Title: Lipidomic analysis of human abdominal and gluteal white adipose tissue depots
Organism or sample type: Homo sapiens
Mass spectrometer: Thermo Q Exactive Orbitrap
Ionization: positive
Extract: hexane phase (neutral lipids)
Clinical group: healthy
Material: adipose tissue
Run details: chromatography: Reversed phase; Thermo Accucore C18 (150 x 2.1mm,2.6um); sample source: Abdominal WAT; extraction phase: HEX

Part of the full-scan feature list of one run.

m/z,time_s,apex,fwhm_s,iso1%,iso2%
298.1865,51,1.1e6,11,-,-
386.2392,51,8.9e5,11,-,-
262.2382,51,7.0e5,16,-,-
328.2334,51,5.4e5,11,-,-
273.1677,51,5.0e5,16,-,-
430.2657,51,3.9e5,11,-,-
400.2549,51,3.7e5,8,-,-
372.2597,51,2.8e5,11,-,-
298.2230,51,2.8e5,8,-,-
300.2783,51,2.7e5,13,-,-
269.1374,51,2.4e5,11,-,-
261.2225,51,2.4e5,16,-,-
260.1862,51,1.9e5,11,-,-
258.2070,51,9.2e4,29,-,-
283.1536,51,7.4e4,22,-,-
268.2124,54,1.1e6,11,-,-
252.2174,54,7.8e5,8,-,-
299.1107,54,6.3e5,11,-,-
285.1678,54,6.0e5,8,-,-
255.1575,54,5.4e5,16,-,-
309.2277,54,3.9e5,11,-,-
277.1288,54,2.8e5,8,-,-
253.2278,54,2.1e5,8,-,-
267.1596,54,1.0e5,40,-,-
296.2069,54,8.1e4,16,-,-
295.1536,54,6.3e4,13,-,-
310.2231,56,9.1e4,27,-,-
330.1917,56,6.9e4,16,-,-
262.1291,59,9.8e5,11,-,-
474.3075,59,2.8e5,13,-,-
299.1845,59,2.0e5,24,-,-
505.8562,59,1.2e5,16,-,-
279.0939,59,8.8e4,16,-,-
309.1688,59,6.9e4,16,-,-
358.2595,59,6.6e4,24,-,-
332.2439,59,6.5e4,16,-,-
313.2011,59,5.6e4,24,-,-
374.2544,59,5.0e4,22,-,-
372.2746,59,4.4e4,19,-,-
300.2903,62,1.6e6,14,18,-
641.4678,62,1.1e6,13,-,-
304.3004,62,9.5e5,11,25,-
357.1476,62,7.1e5,11,-,-
376.3066,62,7.0e5,11,26,-
290.2695,62,6.6e5,13,-,-
414.2859,62,6.0e5,8,-,-
371.1634,62,5.1e5,14,-,-
343.2960,62,4.5e5,8,-,-
326.1968,62,4.3e5,14,-,-
311.1858,62,3.8e5,11,-,-
341.1965,62,3.6e5,8,-,-
460.2705,62,3.6e5,8,-,-
354.2283,62,3.3e5,11,-,-
395.3650,62,2.9e5,19,-,-
415.2124,62,2.9e5,8,-,-
356.2437,62,2.6e5,11,-,-
682.3646,62,2.6e5,11,-,-
329.0057,62,2.4e5,11,-,-
295.1909,62,2.3e5,11,-,-
271.1890,62,2.3e5,14,-,-
265.1805,62,2.1e5,35,-,-
343.1319,62,2.0e5,11,-,-
382.2595,62,1.9e5,16,-,-
385.1791,62,1.9e5,14,-,-
460.2942,62,1.9e5,11,-,-
504.3212,62,1.8e5,11,-,-
267.1231,62,1.8e5,16,-,-
288.2539,62,1.8e5,11,-,-
285.1337,62,1.8e5,11,-,-
337.2005,62,1.7e5,13,-,-
491.1132,62,1.7e5,11,-,-
469.3155,62,1.6e5,13,-,-
255.1961,62,1.5e5,14,-,-
319.2848,62,1.4e5,8,-,-
332.2800,62,1.4e5,8,-,-
364.3428,62,1.2e5,14,-,-
416.2679,62,1.1e5,19,-,-
774.5503,62,1.1e5,11,-,-
592.3741,62,1.1e5,11,-,-
340.2124,62,1.0e5,8,-,-
376.2706,62,1.0e5,24,-,-
358.2957,62,1.0e5,16,-,-
344.2438,62,9.9e4,27,-,-
362.2905,62,9.8e4,38,-,-
469.3939,62,9.8e4,14,-,-
337.2356,62,9.6e4,29,-,-
372.2390,62,9.4e4,19,-,-
270.3162,62,9.1e4,11,-,-
488.3256,62,9.0e4,8,-,-
386.2545,62,8.3e4,24,-,-
302.2332,62,8.2e4,38,-,-
363.3109,62,8.2e4,11,-,-
370.2232,62,8.1e4,19,-,-
251.1646,62,7.5e4,32,-,-
316.2489,62,7.1e4,27,-,-
356.3894,62,6.9e4,19,-,-
263.1649,62,6.8e4,48,-,-
279.1959,62,6.7e4,35,-,-
342.3007,62,6.7e4,208,-,-
342.2643,62,6.2e4,54,-,-
316.2853,62,5.9e4,13,-,-
297.2065,62,5.6e4,86,-,-
315.2538,62,5.4e4,30,-,-
739.6288,62,5.3e4,214,-,-
545.4616,62,4.9e4,30,-,-
360.2388,62,4.8e4,19,-,-
375.3226,64,3.7e5,14,24,-
330.3373,64,3.4e5,16,-,-
429.1226,64,1.2e5,11,-,-
318.1919,64,1.1e5,14,-,-
297.1701,64,8.5e4,21,-,-
257.1750,64,4.5e4,27,-,-
298.2022,70,6.7e5,11,-,-
310.2021,70,4.5e5,11,-,-
293.1754,70,1.9e5,13,-,-
338.2332,70,1.7e5,11,-,-
326.2333,70,1.7e5,21,-,-
308.7632,70,7.7e4,11,-,-
268.8650,70,5.9e4,54,-,-
342.2283,73,2.5e5,11,-,-
328.1339,73,2.4e5,11,-,-
370.2594,73,1.0e5,24,-,-
269.1753,73,1.0e5,40,-,-
368.8229,73,8.0e4,173,-,-
314.2329,73,7.4e4,27,-,-
319.8802,73,4.5e4,59,-,-
266.1735,73,4.1e4,13,-,-
611.5464,73,3.0e4,16,-,-
353.8426,75,3.4e4,16,-,-
283.1910,78,4.4e5,11,-,-
300.2175,78,2.0e5,11,-,-
325.2016,78,1.8e5,19,-,-
323.2223,81,3.9e5,11,-,-
356.2438,81,3.4e5,13,-,-
384.2750,81,1.2e5,21,-,-
299.1760,81,1.0e5,11,-,-
598.5066,81,4.0e4,16,-,-
325.1626,83,1.7e6,8,-,-
348.2386,83,1.3e6,16,-,-
309.2066,83,3.1e5,21,19,-
316.1545,83,1.3e5,11,-,-
340.8642,86,6.7e4,104,-,-
361.1997,86,6.1e4,14,-,-
740.6396,86,5.7e4,187,-,-
656.5819,86,4.8e4,142,-,-
872.7718,86,4.2e4,115,-,-
838.7495,86,4.0e4,35,-,-
544.3868,86,3.9e4,43,-,-
337.2378,89,5.0e5,11,-,-
281.1753,89,3.8e5,14,28,-
336.2538,89,3.1e5,11,-,-
284.8502,89,1.1e5,75,-,-
267.9181,89,1.1e5,94,-,-
262.8884,89,1.0e5,469,-,-
280.8908,89,9.4e4,251,-,-
259.1698,89,9.3e4,13,-,-
261.2220,89,6.7e4,88,-,-
754.6198,89,6.7e4,62,-,-
652.4133,89,5.8e4,46,-,-
336.8524,89,5.5e4,78,-,-
286.9491,89,5.4e4,163,-,-
287.2418,89,5.4e4,56,-,-
766.6205,89,5.1e4,30,-,-
294.8676,89,5.1e4,54,-,-
388.3066,89,4.7e4,51,-,-
319.2253,89,4.7e4,38,-,-
557.3675,89,4.7e4,19,-,-
698.5939,89,4.6e4,35,-,-
356.2897,89,4.5e4,64,-,-
836.7345,89,4.5e4,40,-,-
284.2226,89,4.1e4,32,-,-
552.3942,89,3.9e4,30,-,-
337.2014,91,3.9e5,11,-,-
339.2172,91,3.4e5,13,-,-
346.8809,91,1.1e5,439,-,-
284.9084,91,7.2e4,142,-,-
549.3810,91,6.9e4,109,-,-
408.8517,91,6.1e4,136,-,-
862.7871,91,5.5e4,88,-,-
369.8277,91,5.0e4,27,-,-
768.6351,91,4.5e4,30,-,-
263.2011,91,4.4e4,27,-,-
275.2010,91,4.3e4,56,-,-
782.6500,91,4.2e4,24,-,-
780.6369,91,3.8e4,43,-,-
293.1754,94,1.1e6,11,19,-
312.2539,94,6.5e5,11,18,-
338.2330,94,3.4e5,11,-,-
289.1782,94,2.4e5,11,-,-
281.2116,94,7.4e4,184,-,-
476.8393,94,4.3e4,62,-,-
560.4175,94,3.7e4,22,-,-
335.1259,97,1.7e6,11,19,-
351.1000,97,9.6e5,11,-,-
329.2329,97,9.1e4,21,-,-
267.2324,97,6.4e4,139,-,-
518.3705,97,4.1e4,72,-,-
302.3060,100,1.1e5,11,-,-
372.2746,100,5.5e4,11,-,-
310.2233,100,3.9e4,13,-,-
